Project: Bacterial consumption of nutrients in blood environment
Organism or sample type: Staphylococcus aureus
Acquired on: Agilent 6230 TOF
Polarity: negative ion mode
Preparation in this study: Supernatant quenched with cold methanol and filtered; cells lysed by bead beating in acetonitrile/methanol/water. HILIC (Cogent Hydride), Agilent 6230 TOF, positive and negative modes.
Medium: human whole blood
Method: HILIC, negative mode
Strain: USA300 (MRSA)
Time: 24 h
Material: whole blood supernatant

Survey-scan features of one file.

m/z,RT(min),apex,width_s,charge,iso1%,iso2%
552.852,21.72,6.2e3,22,-,-,-
1037.999,21.74,9.0e3,20,-,-,-
252.926,21.74,6.8e3,9,-,-,-
289.938,21.75,9.7e3,21,-,-,-
498.841,21.75,6.2e3,35,-,-,-
628.835,21.77,6.6e3,15,-,-,-
460.864,21.79,7.3e3,98,-,-,-
250.960,21.82,8.9e3,65,-,-,-
90.142,21.84,1.3e4,14,-,-,-
486.872,21.84,9.2e3,21,-,-,-
468.867,21.84,6.7e3,36,-,-,-
352.915,21.85,9.9e3,18,-,-,-
236.945,21.85,7.0e3,18,-,-,-
454.862,21.87,8.3e3,18,-,-,-
358.909,21.87,8.0e3,40,-,-,-
279.927,21.87,6.1e3,96,-,-,-
484.870,21.89,7.9e3,65,-,-,-
175.966,21.89,7.9e3,81,-,-,-
252.929,21.89,7.2e3,10,-,-,-
336.922,21.89,6.8e3,8,-,-,-
534.863,21.90,8.9e3,38,-,-,-
306.924,21.92,8.0e3,6,-,-,-
506.868,21.95,1.0e4,65,-,-,-
155.005,21.97,2.4e4,46,-,-,-
362.884,21.97,2.0e4,12,-,-,-
446.873,21.97,8.4e3,72,-,-,-
391.906,21.97,6.1e3,142,-,-,-
1021.637,21.99,1.3e4,11,-,-,-
514.841,22.00,6.6e3,18,-,-,-
484.875,22.02,7.8e3,11,-,-,-
237.950,22.02,6.2e3,62,-,-,-
344.911,22.02,5.9e3,27,-,-,-
290.933,22.04,1.1e4,27,-,-,-
424.889,22.04,7.3e3,22,-,-,-
311.907,22.04,6.1e3,22,-,-,-
268.900,22.04,6.0e3,20,-,-,-
524.828,22.05,8.0e3,6,-,-,-
466.873,22.09,6.3e3,7,-,-,-
354.922,22.10,1.1e4,29,-,-,-
195.939,22.10,9.4e3,13,-,-,-
582.847,22.12,9.0e3,41,-,-,-
222.952,22.12,6.9e3,25,-,-,-
407.899,22.12,6.7e3,36,-,-,-
344.989,22.12,6.1e3,26,-,-,-
268.970,22.12,6.1e3,10,-,-,-
422.857,22.14,6.9e3,7,-,-,-
360.980,22.14,6.0e3,16,-,-,-
498.844,22.15,6.3e3,4,-,-,-
454.867,22.17,9.2e3,14,-,-,-
206.961,22.17,8.2e3,82,-,-,-
530.831,22.17,7.0e3,28,-,-,-
335.928,22.19,9.4e3,60,-,-,-
111.865,22.22,1.1e4,7,-,-,-
116.956,22.24,9.3e3,108,-,-,-
500.853,22.24,7.4e3,29,-,-,-
548.844,22.24,5.9e3,16,-,-,-
338.899,22.25,7.2e3,49,-,-,-
173.956,22.25,6.4e3,191,-,-,-
590.803,22.25,6.4e3,95,-,-,-
209.933,22.27,2.0e4,11,-,-,-
522.828,22.27,1.0e4,76,-,-,-
198.964,22.27,7.1e3,74,-,-,-
600.806,22.27,5.9e3,152,-,-,-
211.961,22.29,1.2e4,7,-,-,-
336.925,22.30,7.8e3,13,-,-,-
368.900,22.32,1.4e4,66,-,-,-
506.871,22.32,1.0e4,9,-,-,-
354.919,22.32,8.3e3,6,-,-,-
460.864,22.32,7.0e3,28,-,-,-
290.932,22.34,1.1e4,35,-,-,-
195.936,22.34,9.2e3,15,-,-,-
466.870,22.34,7.0e3,21,-,-,-
462.843,22.35,8.8e3,7,-,-,-
1038.005,22.35,8.4e3,26,-,-,-
524.829,22.35,6.7e3,18,-,-,-
175.963,22.35,6.6e3,7,-,-,-
354.923,22.37,1.0e4,31,-,-,-
217.019,22.37,8.2e3,181,-,-,-
528.833,22.37,6.1e3,22,-,-,-
318.933,22.39,1.2e4,100,-,-,-
111.871,22.39,1.1e4,8,-,-,-
1022.534,22.39,7.9e3,7,-,-,-
568.855,22.39,6.3e3,14,-,-,-
212.954,22.40,1.5e4,12,-,-,-
236.948,22.40,9.3e3,56,-,-,-
422.855,22.40,7.5e3,15,-,-,-
222.951,22.40,6.3e3,42,-,-,-
145.047,22.40,6.0e3,216,-,-,-
424.885,22.42,7.5e3,33,-,-,-
498.837,22.42,6.1e3,34,-,-,-
538.829,22.45,5.9e3,9,-,-,-
262.931,22.47,1.3e4,397,-,-,-
252.927,22.52,6.8e3,5,-,-,-
528.838,22.52,5.9e3,22,-,-,-
360.888,22.54,8.2e3,9,-,-,-
374.906,22.55,8.3e3,10,-,-,-
90.137,22.57,1.4e4,32,-,-,-
322.923,22.59,6.9e3,34,-,-,-
209.933,22.62,2.4e4,53,-,-,-
508.849,22.62,6.5e3,5,-,-,-
552.855,22.62,6.3e3,10,-,-,-
311.910,22.62,6.0e3,6,-,-,-
294.901,22.64,1.1e4,26,-,-,-
464.847,22.64,6.8e3,67,-,-,-
360.894,22.65,7.2e3,15,-,-,-
628.835,22.65,6.5e3,63,-,-,-
338.903,22.65,6.4e3,8,-,-,-
580.794,22.65,6.0e3,31,-,-,-
212.955,22.67,1.5e4,9,-,-,-
258.921,22.67,8.9e3,83,-,-,-
544.832,22.67,6.5e3,56,-,-,-
393.900,22.67,6.1e3,24,-,-,-
175.967,22.67,6.0e3,13,-,-,-
262.929,22.69,1.1e4,9,-,-,-
444.887,22.69,9.4e3,20,-,-,-
299.934,22.70,7.2e3,114,-,-,-
90.138,22.74,1.4e4,8,-,-,-
568.853,22.74,6.4e3,14,-,-,-
460.867,22.75,7.2e3,6,-,-,-
548.840,22.75,6.5e3,33,-,-,-
236.950,22.79,7.5e3,11,-,-,-
443.898,22.80,6.2e3,14,-,-,-
200.937,22.82,7.0e3,58,-,-,-
468.868,22.82,6.6e3,63,-,-,-
311.907,22.82,6.3e3,69,-,-,-
448.862,22.85,6.5e3,122,-,-,-
196.942,22.87,1.3e4,22,-,-,-
354.921,22.87,1.1e4,50,-,-,-
534.858,22.87,7.4e3,10,-,-,-
422.859,22.89,7.3e3,11,-,-,-
175.964,22.89,6.5e3,13,-,-,-
358.904,22.90,7.6e3,17,-,-,-
568.848,22.92,6.2e3,16,-,-,-
346.905,22.94,1.4e4,7,-,-,-
1021.639,22.94,1.2e4,5,-,-,-
222.953,22.95,6.3e3,22,-,-,-
456.888,22.97,9.3e3,35,-,-,-
524.826,22.97,6.6e3,41,-,-,-
564.825,22.97,6.5e3,11,-,-,-
514.844,22.99,6.2e3,19,-,-,-
111.871,23.00,1.2e4,8,-,-,-
128.976,23.02,1.4e4,50,-,-,-
289.940,23.02,1.1e4,53,-,-,-
420.854,23.02,7.4e3,23,-,-,-
175.967,23.02,6.7e3,33,-,-,-
582.845,23.04,8.5e3,19,-,-,-
444.884,23.04,6.8e3,9,-,-,-
268.903,23.04,6.3e3,16,-,-,-
290.933,23.07,1.1e4,16,-,-,-
534.866,23.07,8.6e3,20,-,-,-
205.961,23.07,8.4e3,137,-,-,-
590.798,23.07,6.2e3,7,-,-,-
196.940,23.10,1.5e4,44,-,-,-
420.861,23.12,6.7e3,21,-,-,-
212.952,23.14,1.3e4,9,-,-,-
438.881,23.14,1.2e4,174,-,-,-
338.902,23.14,6.4e3,8,-,-,-
279.928,23.15,6.0e3,38,-,-,-
358.911,23.19,8.0e3,20,-,-,-
306.926,23.19,7.5e3,102,-,-,-
335.925,23.22,9.1e3,18,-,-,-
250.958,23.22,8.9e3,8,-,-,-
466.873,23.22,7.4e3,33,-,-,-
318.933,23.24,1.2e4,64,-,-,-
211.953,23.25,1.1e4,20,-,-,-
335.928,23.25,9.2e3,37,-,-,-
422.856,23.25,8.4e3,22,-,-,-
446.874,23.25,8.2e3,34,-,-,-
252.928,23.25,6.9e3,10,-,-,-
111.867,23.29,1.2e4,16,-,-,-
209.968,23.30,2.0e4,53,-,-,-
336.923,23.30,8.6e3,65,-,-,-
548.843,23.30,7.2e3,52,-,-,-
90.131,23.32,1.4e4,6,-,-,-
1038.003,23.32,9.9e3,85,-,-,-
438.877,23.34,1.0e4,7,-,-,-
214.026,23.35,6.6e3,37,-,-,-
508.846,23.35,6.2e3,33,-,-,-
468.864,23.37,6.4e3,11,-,-,-
344.914,23.37,6.3e3,86,-,-,-
522.824,23.40,7.9e3,7,-,-,-
592.798,23.42,6.4e3,94,-,-,-
90.138,23.44,1.4e4,11,-,-,-
360.890,23.45,9.1e3,37,-,-,-
311.905,23.45,6.5e3,19,-,-,-
344.990,23.45,6.0e3,8,-,-,-
233.924,23.45,5.9e3,52,-,-,-
128.975,23.47,1.3e4,18,-,-,-
500.852,23.47,7.4e3,42,-,-,-
644.835,23.47,6.1e3,8,-,-,-
1021.640,23.49,1.1e4,8,-,-,-
236.948,23.50,8.1e3,29,-,-,-
250.962,23.50,8.0e3,8,-,-,-
268.901,23.50,6.4e3,33,-,-,-
268.970,23.50,6.3e3,27,-,-,-
212.959,23.52,1.4e4,6,-,-,-
63.983,23.52,6.2e3,14,-,-,-
628.827,23.52,5.9e3,9,-,-,-
252.926,23.54,8.2e3,15,-,-,-
250.960,23.55,9.7e3,21,-,-,-
217.021,23.55,7.4e3,21,-,-,-
444.884,23.57,8.8e3,30,-,-,-
276.924,23.57,8.5e3,60,-,-,-
422.856,23.57,8.3e3,32,-,-,-
336.919,23.57,7.4e3,24,-,-,-
360.894,23.57,7.3e3,10,-,-,-
358.911,23.57,7.1e3,4,-,-,-
443.898,23.57,6.1e3,37,-,-,-
534.862,23.59,8.6e3,36,-,-,-
454.869,23.59,8.5e3,14,-,-,-
352.917,23.60,1.0e4,20,-,-,-
460.862,23.60,7.2e3,58,-,-,-
528.838,23.60,6.3e3,61,-,-,-
222.951,23.60,6.1e3,11,-,-,-
360.890,23.62,8.4e3,21,-,-,-
424.885,23.62,7.7e3,54,-,-,-
420.855,23.62,7.4e3,27,-,-,-
258.920,23.64,8.8e3,25,-,-,-
628.836,23.64,6.3e3,18,-,-,-
440.877,23.65,9.3e3,11,-,-,-
532.834,23.65,7.5e3,15,-,-,-
289.938,23.69,9.8e3,37,-,-,-
217.017,23.69,7.2e3,7,-,-,-
644.835,23.69,6.7e3,11,-,-,-
257.946,23.75,6.5e3,6,-,-,-
200.939,23.75,6.2e3,30,-,-,-
231.956,23.77,6.1e3,76,-,-,-
284.949,23.79,7.6e3,8,-,-,-
290.933,23.82,1.1e4,19,-,-,-
514.839,23.82,6.1e3,11,-,-,-
279.929,23.82,5.9e3,10,-,-,-
460.860,23.85,7.3e3,13,-,-,-
1021.588,23.87,1.2e4,7,-,-,-
